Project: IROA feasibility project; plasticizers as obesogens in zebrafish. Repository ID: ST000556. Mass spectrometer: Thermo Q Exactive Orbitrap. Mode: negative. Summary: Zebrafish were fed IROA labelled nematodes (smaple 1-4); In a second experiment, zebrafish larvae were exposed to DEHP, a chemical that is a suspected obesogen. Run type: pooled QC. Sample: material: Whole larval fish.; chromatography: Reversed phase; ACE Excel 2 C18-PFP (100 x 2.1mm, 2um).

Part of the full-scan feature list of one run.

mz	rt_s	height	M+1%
543.353	835	6.5e4	29
339.199	835	2.7e5	21
319.228	836	7.6e4	19
524.337	837	1.9e5	30
92.025	837	7.0e4	-
657.385	838	1.7e5	36
257.131	839	6.9e4	16
92.025	841	7.2e4	-
554.343	843	3.8e5	29
552.368	844	3.3e5	30
592.360	844	2.5e5	34
92.025	847	7.1e4	-
671.402	847	4.7e5	38
92.025	848	7.2e4	-
361.205	850	8.7e4	19
622.331	850	7.4e4	30
319.228	850	7.2e4	22
299.259	850	1.2e5	20
271.228	852	2.8e5	20
248.960	854	1.7e5	-
557.370	854	7.8e4	30
92.025	854	7.5e4	-
239.059	854	6.4e4	-
299.259	856	1.9e5	18
339.199	856	1.3e5	20
480.310	858	2.2e5	26
235.170	858	1.7e5	16
316.947	858	9.5e4	-
92.025	859	7.3e4	-
239.069	860	4.5e5	12
299.259	861	1.3e5	20
685.420	862	2.1e5	42
92.007	862	7.2e4	-
102.956	862	2.1e5	-
104.954	864	8.2e4	-
146.966	865	1.7e5	-
92.025	865	7.3e4	-
92.025	867	7.3e4	-
299.259	867	5.3e5	19
548.297	870	1.5e5	26
636.346	873	1.6e5	34
558.333	874	9.3e4	26
92.025	874	7.1e4	8
295.228	874	6.5e4	20
299.259	875	5.0e5	19
721.414	876	1.2e5	41
119.947	878	8.5e4	-
190.928	879	2.0e5	-
146.939	879	1.7e5	-
92.025	879	8.3e4	3
297.244	881	6.5e4	22
92.007	883	7.1e4	-
92.025	884	8.0e4	-
299.260	884	6.7e4	22
508.333	884	1.6e5	27
560.330	884	1.2e5	31
558.333	885	3.6e5	29
157.011	885	6.7e4	-
464.313	886	1.2e5	28
704.338	886	8.3e4	33
757.475	889	1.1e5	44
165.041	889	3.4e5	-
240.059	889	2.1e5	-
223.028	889	1.7e5	-
241.055	889	1.2e5	12
594.375	890	1.4e5	33
473.284	891	6.7e4	29
92.025	892	8.3e4	-
92.025	897	9.0e4	-
297.244	898	9.6e4	22
92.025	903	8.9e4	-
804.578	904	1.7e5	-
299.260	905	1.0e5	18
297.244	905	8.7e4	23
271.228	906	1.2e5	19
554.381	908	6.9e4	-
269.212	908	6.8e4	16
160.842	910	6.7e4	-
805.575	912	8.4e4	-
250.144	914	5.0e5	14
150.002	916	1.2e5	8
785.507	917	1.6e5	47
92.025	917	8.6e4	-
297.244	918	9.4e4	20
299.259	919	4.5e5	20
413.289	926	2.6e5	28
92.025	926	1.0e5	-
345.205	928	1.0e5	20
162.839	928	6.7e4	-
92.025	929	1.0e5	6
537.417	934	7.9e4	38
92.025	938	1.2e5	-
223.028	940	1.6e5	-
313.079	941	5.0e5	27
240.059	941	1.8e5	-
241.055	941	1.0e5	12
581.138	941	7.8e4	52
92.025	941	1.2e5	-
83.024	943	8.7e4	-
395.220	944	2.0e5	26
295.189	947	1.1e5	19
227.202	948	3.3e5	15
537.417	948	1.5e5	34
593.476	953	6.4e4	42
591.465	955	6.4e4	37
92.025	955	1.2e5	-
321.204	956	1.1e5	21
371.221	959	4.2e5	25
439.207	959	7.9e4	25
92.025	959	9.4e4	-
445.333	964	1.0e5	32
253.217	965	1.1e5	18
329.249	967	3.6e5	26
573.455	968	1.1e5	41
591.465	969	8.3e4	42
445.334	971	2.2e5	30
316.947	971	1.1e5	-
401.292	972	6.6e4	26
391.263	973	8.1e4	24
523.154	973	7.4e4	36
325.238	974	4.7e5	23
415.208	974	1.9e5	25
581.456	974	1.4e5	42
315.209	974	8.6e4	22
337.190	974	7.0e4	23
767.418	974	6.5e4	52
533.182	974	3.6e5	30
559.473	974	1.6e5	39
364.209	974	1.4e5	21
445.334	978	3.1e5	31
92.025	979	1.4e5	-
283.263	982	1.1e5	-
329.249	988	2.4e5	25
106.041	989	4.9e5	-
92.025	991	1.2e5	-
305.247	995	3.6e5	23
531.179	999	2.2e5	36
92.025	1001	1.4e5	-
165.041	1001	4.6e5	-
655.160	1001	1.0e5	57
91.022	1001	7.5e4	-
92.025	1004	1.7e5	-
832.596	1005	8.6e4	-
830.594	1009	5.6e5	-
831.594	1010	2.9e5	-
248.960	1010	2.6e5	-
384.936	1010	7.6e4	-
136.863	1010	8.0e4	-
100.961	1010	1.1e5	-
132.868	1011	2.1e5	-
149.994	1011	1.3e5	-
134.866	1012	2.0e5	-
331.265	1012	1.7e5	24
162.982	1013	9.0e4	-
112.998	1013	6.9e4	-
593.476	1013	2.5e5	40
135.971	1013	2.2e5	-
113.989	1013	1.1e5	-
306.918	1015	8.8e4	-
316.947	1015	1.5e5	-
141.067	1016	6.8e4	-
146.966	1016	2.3e5	-
238.931	1016	9.8e4	-
102.956	1017	3.5e5	-
119.947	1017	1.4e5	-
180.973	1017	2.4e5	-
112.998	1017	6.8e4	-
104.954	1020	1.3e5	-
129.976	1020	3.2e5	-
135.031	1021	5.1e5	-
124.015	1021	4.9e5	5
161.047	1021	4.4e5	-
184.063	1021	4.1e5	-
146.047	1021	4.0e5	6
123.031	1021	3.6e5	7
121.052	1021	3.2e5	-
133.015	1021	2.9e5	-
124.051	1021	2.8e5	6
159.055	1021	2.4e5	-
173.046	1021	2.2e5	-
183.043	1021	1.7e5	-
138.031	1021	1.4e5	-
163.063	1021	1.4e5	-
136.015	1021	1.2e5	-
176.057	1021	1.1e5	-
135.068	1021	1.0e5	-
160.027	1021	9.7e4	-
120.032	1021	9.0e4	-
173.059	1021	8.8e4	-
148.063	1021	8.7e4	-
198.042	1021	7.8e4	-
126.031	1021	7.0e4	-
187.062	1021	7.0e4	-
223.073	1021	6.9e4	-
164.046	1021	6.7e4	-
107.012	1021	4.5e5	-
109.028	1021	3.1e5	-
136.051	1021	3.0e5	5
147.067	1021	2.8e5	-
108.056	1021	2.8e5	-
